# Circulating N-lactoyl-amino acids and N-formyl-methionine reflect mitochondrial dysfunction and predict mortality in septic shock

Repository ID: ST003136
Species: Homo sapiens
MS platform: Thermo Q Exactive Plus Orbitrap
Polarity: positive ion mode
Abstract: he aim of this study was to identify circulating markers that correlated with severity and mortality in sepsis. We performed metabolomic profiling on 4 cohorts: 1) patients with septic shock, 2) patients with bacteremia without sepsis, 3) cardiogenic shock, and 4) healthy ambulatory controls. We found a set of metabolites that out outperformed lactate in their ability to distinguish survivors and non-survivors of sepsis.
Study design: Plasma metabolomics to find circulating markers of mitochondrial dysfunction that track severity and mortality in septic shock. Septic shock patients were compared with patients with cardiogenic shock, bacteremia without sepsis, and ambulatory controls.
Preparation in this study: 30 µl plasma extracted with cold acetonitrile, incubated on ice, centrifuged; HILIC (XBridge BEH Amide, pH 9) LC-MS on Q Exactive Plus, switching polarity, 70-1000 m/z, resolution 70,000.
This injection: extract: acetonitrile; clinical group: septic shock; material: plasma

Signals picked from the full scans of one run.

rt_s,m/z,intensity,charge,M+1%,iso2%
402,102.052,3.0e5,-,-,-
402,101.071,2.9e5,-,-,-
402,75.946,2.1e5,-,-,-
402,88.038,1.6e5,-,-,-
403,114.055,1.7e6,-,-,-
403,290.381,1.2e6,-,-,-
403,73.452,1.2e6,-,-,-
403,295.853,1.2e6,-,-,-
403,166.026,1.1e6,-,-,-
403,73.273,1.1e6,-,-,-
403,627.127,9.9e5,-,-,-
403,331.547,9.0e5,-,-,-
403,86.060,8.4e5,-,-,-
403,175.031,7.6e5,-,-,-
403,146.044,5.8e5,-,-,-
403,73.399,4.6e5,-,-,-
403,83.060,4.1e5,-,-,-
403,293.460,3.4e5,-,-,-
403,125.986,2.9e5,-,-,-
403,238.038,2.8e5,-,-,-
403,101.047,2.5e5,-,-,-
403,74.060,2.3e5,-,-,-
403,176.055,2.2e5,-,-,-
403,103.058,1.8e5,-,-,-
403,85.076,1.6e5,-,-,-
403,100.076,1.6e5,-,-,-
403,175.071,1.4e5,-,-,-
405,991.119,1.2e6,-,-,-
405,665.075,1.1e6,-,-,-
405,349.054,1.1e6,-,-,-
405,371.075,1.0e6,-,-,-
405,287.055,9.0e5,-,-,-
405,661.583,7.9e5,-,-,-
405,77.800,5.7e5,-,-,-
405,390.082,5.6e5,-,-,-
405,307.114,5.2e5,-,-,-
405,339.036,4.8e5,-,-,-
405,292.759,4.4e5,-,-,-
405,82.759,3.8e5,-,-,-
405,507.055,3.2e5,-,-,-
405,376.064,3.0e5,-,-,-
405,369.001,2.8e5,-,-,-
405,676.047,2.6e5,-,-,-
405,77.799,2.3e5,-,-,-
405,248.089,1.6e5,-,-,-
405,99.092,1.3e5,-,-,-
407,350.119,3.1e5,-,-,-
408,127.552,2.1e5,-,-,-
408,393.057,1.7e5,-,-,-
409,351.160,4.9e5,-,-,-
410,315.055,5.0e5,-,-,-
410,266.160,4.3e5,-,-,-
410,192.050,3.0e5,-,-,-
410,268.103,2.9e5,-,-,-
410,315.268,2.5e5,-,-,-
410,315.110,2.4e5,-,-,-
410,480.187,2.1e5,-,-,-
410,629.153,1.9e5,-,-,-
410,309.093,1.7e5,-,-,-
410,336.140,1.4e5,-,-,-
410,124.037,1.3e5,-,-,-
410,314.898,1.2e5,-,-,-
411,315.099,1.6e6,-,-,-
411,122.081,7.1e5,-,-,-
411,315.105,4.1e5,-,-,-
411,318.088,3.0e5,-,-,-
411,407.214,2.6e5,-,-,-
411,76.076,2.5e5,-,-,-
411,320.134,2.1e5,-,-,-
411,351.013,2.0e5,-,-,-
411,266.115,1.8e5,-,-,-
411,523.072,1.6e5,-,-,-
411,667.100,1.3e5,1,34,-
411,277.103,1.2e5,-,-,-
413,315.095,7.2e5,-,-,-
413,124.087,4.3e5,-,-,-
413,451.203,3.4e5,-,-,-
413,323.181,2.6e5,-,-,-
413,282.058,2.0e5,-,-,-
413,312.054,1.2e5,-,-,-
413,318.150,1.2e5,-,-,-
414,451.167,6.0e5,1,16,-
414,473.149,5.5e5,-,-,-
414,263.088,1.5e5,-,-,-
415,337.196,5.0e5,1,14,-
415,343.217,2.2e5,-,-,-
415,428.176,2.1e5,-,-,-
416,337.171,1.0e6,1,9,-
416,343.192,4.4e5,-,-,-
416,104.071,3.3e5,-,-,-
416,419.177,2.2e5,-,-,-
416,464.188,1.5e5,-,-,-
416,322.632,1.3e5,-,-,-
417,337.062,6.5e5,1,13,-
417,157.061,5.5e5,1,7,-
417,171.096,4.7e5,1,18,-
417,84.044,4.4e5,-,-,-
417,337.142,4.0e5,1,15,-
417,317.056,3.0e5,-,-,-
417,522.203,2.9e5,1,19,-
417,215.016,2.3e5,-,-,-
417,375.009,2.1e5,-,-,-
417,344.014,1.9e5,-,-,-
417,169.061,1.7e5,-,-,-
417,249.072,1.6e5,-,-,-
417,451.004,1.5e5,-,-,-
419,295.150,5.8e5,1,14,-
419,301.170,3.0e5,-,-,-
419,359.043,1.5e5,-,-,-
420,239.139,1.2e6,1,13,-
420,332.193,3.9e5,1,17,-
420,228.120,2.3e5,2,31,-
421,255.047,1.7e5,-,-,-
422,247.140,1.0e6,1,14,7
422,219.134,8.5e5,1,9,-
422,131.082,7.9e5,-,-,-
422,255.134,4.7e5,1,12,-
422,121.054,1.8e5,-,-,-
422,276.156,1.5e5,-,-,-
422,324.165,1.2e5,-,-,-
423,177.087,6.1e5,-,-,-
423,309.166,6.1e5,1,15,-
423,315.186,3.5e5,-,-,-
423,318.177,2.5e5,-,-,-
423,291.155,1.3e5,-,-,-
423,620.770,1.2e5,2,64,-
426,238.097,4.3e5,2,19,-
426,124.087,3.9e5,1,9,-
426,176.103,1.9e5,-,-,-
427,130.050,1.8e6,1,5,-
427,263.013,6.1e5,1,7,10
427,322.077,2.5e5,-,-,-
427,527.159,1.5e5,-,-,-
427,284.995,1.4e5,-,-,-
427,344.059,1.2e5,-,-,-
427,359.125,1.2e5,-,-,-
427,169.061,1.2e5,-,-,-
428,724.723,8.9e5,2,68,-
428,192.033,2.9e5,-,-,-
428,93.065,2.0e5,-,-,-
429,148.061,2.8e5,-,-,-
429,133.061,1.4e5,-,-,-
431,225.123,1.6e6,1,11,-
431,86.096,1.3e6,1,6,-
431,204.134,2.9e5,-,-,-
431,144.102,2.2e5,-,-,-
431,172.133,2.2e5,-,-,-
432,196.010,1.9e5,-,-,-
433,223.075,7.3e5,1,7,4
433,304.151,1.4e5,-,-,-
434,205.118,7.2e5,1,9,-
434,178.107,4.3e5,1,8,-
434,124.087,3.4e5,-,-,-
434,300.092,2.8e5,-,-,-
434,120.066,2.1e5,-,-,-
435,118.086,1.6e6,-,-,-
435,110.071,6.7e5,-,-,-
435,276.156,2.7e5,1,15,-
435,278.987,2.5e5,-,-,-
435,231.116,2.4e5,1,13,-
435,258.145,2.1e5,-,-,-
435,197.115,1.9e5,-,-,-
435,245.057,1.6e5,-,-,-
435,109.060,1.5e5,-,-,-
435,90.055,1.5e5,-,-,-
435,218.100,1.4e5,-,-,-
437,196.111,4.1e5,-,-,-
437,205.155,2.3e5,-,-,-
439,184.074,1.5e6,1,5,-
439,191.139,1.5e5,-,-,-
439,318.202,1.3e5,-,-,-
440,304.187,5.2e5,1,15,-
440,218.150,2.1e5,-,-,-
443,128.954,5.8e5,-,-,-
443,304.162,2.4e5,1,14,-
443,279.138,1.2e5,-,-,-
444,290.146,6.3e5,1,10,-
444,288.167,1.9e5,-,-,-
444,263.160,1.7e5,-,-,-
445,315.148,7.4e5,1,13,5
445,279.155,6.7e5,1,10,-
445,177.057,4.2e5,1,9,-
445,351.213,2.6e5,1,17,-
445,94.041,1.9e5,-,-,-
447,184.108,2.9e5,1,9,-
448,262.140,3.2e5,1,14,-
453,204.148,8.6e5,-,-,-
453,188.116,4.3e5,2,16,-
453,172.108,3.0e5,1,9,-
453,158.129,2.5e5,-,-,-
453,144.928,2.1e5,-,-,-
453,236.998,1.8e5,-,-,-
453,70.065,1.4e5,-,-,-
453,71.060,1.4e5,-,-,-
454,375.224,2.6e5,1,19,-
456,244.166,1.5e5,-,-,-
458,399.145,9.8e5,1,18,4
458,219.171,1.9e5,-,-,-
458,684.256,1.8e5,1,31,-
459,689.211,3.5e5,1,27,-
459,242.642,2.4e5,2,26,-
464,218.150,1.1e6,1,9,-
470,142.948,1.1e6,-,-,-
470,164.930,5.3e5,-,-,-
470,279.686,2.2e5,2,32,-
470,188.140,1.5e5,-,-,-
472,122.081,1.6e6,-,-,-
472,262.907,2.8e5,-,-,-
472,180.904,1.9e5,-,-,-
473,161.129,3.5e5,1,8,-
473,306.659,1.4e5,2,25,-
475,293.171,2.2e5,1,13,-
475,309.166,1.3e5,1,13,-
477,214.032,1.5e5,-,-,-
479,189.135,1.3e6,1,8,-
479,158.922,1.7e5,-,-,-
480,70.065,2.3e5,-,-,-
482,175.111,4.4e5,-,-,-
482,175.108,1.5e5,-,-,-
484,130.098,9.8e5,1,6,-
484,197.101,5.1e5,1,8,-
484,127.098,4.6e5,1,6,-
484,177.057,3.3e5,-,-,-
484,95.049,2.0e5,-,-,-
484,219.083,1.4e5,-,-,-
484,175.041,1.2e5,-,-,-
487,176.116,1.1e6,1,6,-
487,70.065,3.3e5,-,-,-
487,123.594,1.8e5,-,-,-
488,252.134,1.3e6,1,13,-
488,102.091,4.4e5,-,-,-
488,158.093,3.7e5,1,7,-
488,155.079,2.0e5,-,-,-
489,118.123,3.4e5,-,-,-
492,169.095,1.8e6,-,-,-
492,116.107,2.4e5,-,-,-
492,175.129,1.7e5,-,-,-
492,162.126,1.3e5,-,-,-
493,148.116,1.4e6,1,3,-
493,102.091,8.0e5,1,5,-
493,142.948,4.9e5,-,-,-
493,99.092,4.0e5,1,5,-
493,128.071,3.8e5,1,5,12
493,98.097,3.7e5,1,7,5
493,183.110,2.2e5,-,-,-
493,113.107,1.6e5,-,-,-
493,185.069,1.4e5,-,-,-
493,221.150,1.3e5,-,-,-
493,311.035,1.3e5,-,-,-
494,190.157,1.6e5,-,-,-
494,492.115,1.3e5,1,29,-
495,179.128,1.5e6,2,19,-
495,114.092,5.4e5,-,-,-
495,129.102,4.5e5,1,8,-
496,115.087,1.9e6,1,6,-
496,156.077,1.7e6,-,-,-
496,260.197,1.4e6,1,14,-
496,357.250,1.2e6,1,17,-
496,134.101,4.8e5,-,-,-
496,289.054,2.5e5,-,-,-
496,144.982,1.8e5,-,-,-
496,514.097,1.6e5,1,20,-
498,144.102,6.4e5,-,-,-
498,255.145,2.1e5,-,-,-
505,156.077,1.8e6,-,-,-
505,369.250,1.7e5,1,24,-
506,175.144,1.0e6,-,-,-
506,88.076,5.4e5,-,-,-
506,185.129,2.8e5,2,22,-
513,142.948,8.0e5,-,-,-
514,176.142,5.1e5,1,5,4
514,130.123,4.6e5,1,8,-
514,197.126,3.2e5,1,10,-
514,129.139,1.7e5,-,-,-
514,158.118,1.4e5,-,-,-
518,175.134,1.5e5,-,-,-
524,156.077,1.2e6,-,-,-
528,298.188,7.3e5,1,14,-
530,325.161,1.9e5,1,12,-
535,301.133,1.2e5,-,-,-
541,159.149,1.6e6,1,9,-
543,235.093,1.5e6,1,8,-
543,156.077,1.1e6,-,-,-
543,367.991,1.0e6,1,11,-
543,130.050,7.8e5,-,-,-
543,331.054,5.5e5,1,13,8
543,389.973,3.8e5,1,12,-
543,465.968,3.5e5,-,-,-
543,443.986,3.4e5,1,14,-
543,344.014,3.0e5,1,10,-
543,487.950,2.0e5,-,-,-
543,302.020,1.8e5,1,13,-
543,383.965,1.6e5,1,12,-
549,160.061,1.2e5,-,-,-
556,175.144,1.4e6,-,-,-
556,206.152,2.3e5,-,-,-
558,294.101,6.1e5,-,-,-
559,156.077,9.7e5,-,-,-
568,104.071,3.7e5,-,-,-
568,128.954,3.2e5,-,-,-
568,315.065,1.3e5,-,-,-
582,89.035,1.4e5,-,-,-
614,88.076,5.3e5,-,-,-
627,156.077,8.0e5,-,-,-
627,88.076,5.3e5,-,-,-
627,128.954,5.0e5,-,-,-
655,88.076,4.6e5,-,-,-
659,156.077,6.2e5,-,-,-
666,88.076,5.0e5,-,-,-
670,128.954,4.4e5,-,-,-
674,220.926,3.5e5,-,-,-
674,300.892,1.5e5,-,-,-
679,88.076,5.4e5,-,-,-
681,142.948,9.2e5,-,-,-
681,156.077,5.8e5,-,-,-
701,88.076,5.2e5,-,-,-
706,114.066,3.8e5,-,-,-
707,156.077,4.7e5,-,-,-
711,114.066,3.8e5,-,-,-
752,215.016,5.0e5,-,-,-
759,214.032,2.6e5,-,-,-
771,114.066,3.4e5,-,-,-
780,114.066,3.3e5,-,-,-
783,135.081,2.1e5,1,12,-
787,114.066,3.4e5,-,-,-
788,119.086,1.9e5,-,-,-
804,118.086,1.2e6,-,-,-
811,198.944,3.5e5,-,-,-
818,176.962,3.2e5,-,-,-
820,114.066,3.1e5,-,-,-
826,88.076,4.7e5,-,-,-
833,214.090,2.9e5,-,-,-
839,161.024,5.1e5,1,4,-
841,254.975,3.8e5,-,-,-
841,118.050,2.4e5,-,-,-
841,88.058,1.2e5,-,-,-
842,208.991,1.1e6,1,2,7
842,274.932,1.3e5,-,-,-
846,239.002,1.6e6,1,1,7
846,118.086,1.3e6,-,-,-
846,199.009,1.9e5,-,-,-
846,174.973,1.3e5,-,-,-
847,318.939,1.5e5,1,19,11
847,240.000,1.5e5,1,16,-
847,313.983,1.4e5,1,20,-
847,295.191,1.4e5,-,-,-
847,259.061,1.2e5,-,-,-
849,191.074,3.2e5,1,8,-
850,231.066,4.7e5,-,-,-
850,194.118,3.5e5,1,11,-
850,189.058,3.2e5,1,8,-
851,229.051,5.7e5,1,6,-
851,165.022,1.4e5,-,-,-
854,156.077,2.2e5,-,-,-
855,172.133,1.6e5,-,-,-
856,122.081,1.8e6,1,5,-
856,276.196,1.6e6,1,18,-
856,316.189,2.6e5,1,18,-
856,122.071,2.5e5,-,-,-
856,327.008,1.5e5,-,-,-
856,329.005,1.4e5,-,-,-
858,228.196,3.3e5,-,-,-
858,120.056,2.7e5,-,-,-
858,214.180,1.4e5,-,-,-
859,279.159,2.8e5,1,18,-
859,415.212,1.6e5,1,24,-
859,134.071,1.4e5,-,-,-
859,288.254,1.2e5,-,-,-
859,174.078,1.2e5,-,-,-
860,313.144,5.9e5,1,21,-
860,149.024,5.7e5,1,8,-
860,91.054,2.2e5,-,-,-
860,205.086,1.6e5,-,-,-
860,262.238,1.2e5,-,-,-
862,290.269,8.1e5,1,16,-
863,256.264,1.7e5,1,17,-
863,282.279,1.3e5,1,24,-
864,261.077,1.3e5,-,-,-
865,110.071,2.7e5,-,-,-
865,125.108,1.6e5,-,-,-
865,142.123,1.3e5,-,-,-
868,263.038,1.9e5,-,-,-
868,430.162,1.7e5,1,23,-
869,122.097,6.8e5,1,9,-
869,281.049,4.5e5,-,-,-
869,263.056,2.4e5,-,-,-
869,224.095,1.7e5,-,-,-
871,274.274,2.0e5,1,16,-
873,246.243,2.9e5,1,16,-
881,304.300,1.3e5,1,18,-
882,88.076,8.3e5,-,-,-
884,230.248,3.5e5,1,16,-
886,359.125,3.9e5,1,14,-
886,289.072,1.9e5,1,11,-
886,386.124,1.6e5,-,-,-
887,191.154,1.6e5,-,-,-
887,202.217,1.5e5,-,-,-
900,177.139,2.0e5,1,15,-
902,88.076,1.1e6,-,-,-
902,137.107,3.2e5,1,9,-
902,120.081,2.5e5,1,8,-
923,114.092,6.4e5,-,-,-
